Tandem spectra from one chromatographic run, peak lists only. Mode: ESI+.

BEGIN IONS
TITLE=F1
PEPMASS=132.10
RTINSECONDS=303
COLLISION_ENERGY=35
85.86 100
131.83 14
113.80 2
END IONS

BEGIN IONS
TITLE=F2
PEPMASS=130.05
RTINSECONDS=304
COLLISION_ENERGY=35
129.83 100
83.83 25
101.87 1
111.92 1
END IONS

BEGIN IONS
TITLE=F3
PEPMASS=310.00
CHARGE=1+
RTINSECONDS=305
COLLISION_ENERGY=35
281.88 100
309.91 90
267.83 41
245.91 31
243.92 13
291.93 10
203.93 7
201.88 6
113.95 5
246.95 4
208.02 4
208.92 2
264.04 2
268.84 2
265.01 2
END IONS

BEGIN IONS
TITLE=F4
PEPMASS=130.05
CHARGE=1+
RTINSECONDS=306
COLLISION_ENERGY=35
129.81 100
83.80 30
111.89 1
101.92 1
112.87 1
END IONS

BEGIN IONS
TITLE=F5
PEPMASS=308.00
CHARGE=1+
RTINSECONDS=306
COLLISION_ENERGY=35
307.98 100
279.89 83
243.96 47
265.82 39
201.84 16
178.92 15
290.19 10
244.95 7
208.02 4
209.00 4
271.89 3
174.83 3
281.05 3
272.98 3
161.89 2
291.02 2
263.04 2
262.05 2
END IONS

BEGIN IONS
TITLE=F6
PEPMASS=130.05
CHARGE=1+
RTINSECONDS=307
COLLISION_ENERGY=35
129.85 100
83.79 30
101.97 1
111.89 1
END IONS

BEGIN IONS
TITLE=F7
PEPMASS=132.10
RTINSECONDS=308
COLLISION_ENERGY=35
85.84 100
131.87 11
END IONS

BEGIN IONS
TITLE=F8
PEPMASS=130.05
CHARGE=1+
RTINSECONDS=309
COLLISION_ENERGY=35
129.83 100
83.80 29
101.92 1
111.97 1
END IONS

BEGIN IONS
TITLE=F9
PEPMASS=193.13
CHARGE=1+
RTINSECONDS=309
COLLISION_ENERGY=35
175.95 100
192.97 15
END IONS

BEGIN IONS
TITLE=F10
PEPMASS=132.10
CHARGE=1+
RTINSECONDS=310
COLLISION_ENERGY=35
85.83 100
131.84 15
113.80 2
END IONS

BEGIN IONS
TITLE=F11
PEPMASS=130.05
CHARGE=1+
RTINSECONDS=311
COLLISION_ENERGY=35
129.85 100
83.80 29
111.91 1
101.90 1
END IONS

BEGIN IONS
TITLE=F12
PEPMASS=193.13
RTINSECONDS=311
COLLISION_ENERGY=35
175.92 100
192.99 16
END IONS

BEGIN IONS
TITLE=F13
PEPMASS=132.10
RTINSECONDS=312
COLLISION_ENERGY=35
85.83 100
131.87 14
113.84 2
END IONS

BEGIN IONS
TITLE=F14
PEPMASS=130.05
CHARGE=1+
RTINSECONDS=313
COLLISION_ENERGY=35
129.86 100
83.81 29
101.91 1
111.86 1
END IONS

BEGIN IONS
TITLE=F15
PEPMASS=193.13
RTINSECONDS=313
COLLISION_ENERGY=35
175.97 100
193.04 12
END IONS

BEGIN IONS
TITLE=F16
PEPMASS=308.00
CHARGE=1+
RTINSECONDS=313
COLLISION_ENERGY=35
307.98 100
279.91 89
243.92 48
265.78 37
201.90 16
179.01 13
289.97 12
245.01 9
208.99 5
207.81 4
290.93 4
271.63 3
215.92 3
299.24 3
180.07 3
174.91 2
280.96 2
232.89 2
END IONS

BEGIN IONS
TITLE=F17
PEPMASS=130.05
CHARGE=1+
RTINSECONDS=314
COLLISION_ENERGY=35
129.82 100
83.79 30
102.00 1
111.87 1
END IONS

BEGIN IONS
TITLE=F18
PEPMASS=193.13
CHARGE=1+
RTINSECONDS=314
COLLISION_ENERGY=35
175.94 100
193.03 14
END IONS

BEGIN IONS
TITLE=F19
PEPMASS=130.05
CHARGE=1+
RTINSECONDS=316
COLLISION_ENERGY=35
129.83 100
83.79 28
101.92 1
112.96 1
END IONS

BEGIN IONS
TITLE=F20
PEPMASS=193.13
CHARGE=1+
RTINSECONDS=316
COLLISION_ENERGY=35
175.92 100
192.93 15
END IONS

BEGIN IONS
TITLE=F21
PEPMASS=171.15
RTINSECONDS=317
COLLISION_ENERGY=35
170.93 100
88.82 98
152.95 19
110.85 9
71.74 7
129.65 6
124.93 3
END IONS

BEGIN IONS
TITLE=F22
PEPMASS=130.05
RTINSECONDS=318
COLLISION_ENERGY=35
129.81 100
83.87 29
111.91 1
101.90 1
END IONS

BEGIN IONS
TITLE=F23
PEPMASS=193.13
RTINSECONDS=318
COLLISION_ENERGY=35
175.94 100
192.97 18
END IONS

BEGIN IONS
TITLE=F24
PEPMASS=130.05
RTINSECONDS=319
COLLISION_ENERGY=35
129.85 100
83.80 29
111.95 1
101.93 1
END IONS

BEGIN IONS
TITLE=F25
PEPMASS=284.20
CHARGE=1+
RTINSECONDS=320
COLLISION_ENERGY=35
266.07 100
283.99 5
141.93 5
248.15 3
END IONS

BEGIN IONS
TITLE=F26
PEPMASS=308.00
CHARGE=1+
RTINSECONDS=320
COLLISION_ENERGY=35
307.90 100
279.86 87
243.91 48
265.87 40
178.98 15
201.82 13
290.00 10
245.05 8
290.97 5
209.04 4
174.91 4
233.15 3
280.86 3
208.01 3
222.88 3
271.99 2
179.94 2
262.31 2
END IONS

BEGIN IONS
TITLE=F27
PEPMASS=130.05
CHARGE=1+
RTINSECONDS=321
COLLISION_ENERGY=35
129.85 100
83.78 27
111.94 1
101.91 1
END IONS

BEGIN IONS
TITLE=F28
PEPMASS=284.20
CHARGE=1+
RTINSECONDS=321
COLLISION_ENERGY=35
266.07 100
141.96 5
283.96 5
248.14 2
END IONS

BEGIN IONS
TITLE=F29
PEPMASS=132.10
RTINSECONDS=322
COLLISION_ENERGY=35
85.84 100
131.82 15
113.84 3
END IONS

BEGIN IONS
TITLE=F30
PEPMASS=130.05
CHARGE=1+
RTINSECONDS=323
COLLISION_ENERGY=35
129.84 100
83.81 30
101.94 1
111.92 1
END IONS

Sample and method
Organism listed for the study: Solanum lycopersicum
Mass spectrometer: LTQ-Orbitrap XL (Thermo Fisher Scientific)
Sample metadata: tissue: fruit; isolate: KTP001; dev stage: stage 3 fruit; organism: Solanum lycopersicum
Data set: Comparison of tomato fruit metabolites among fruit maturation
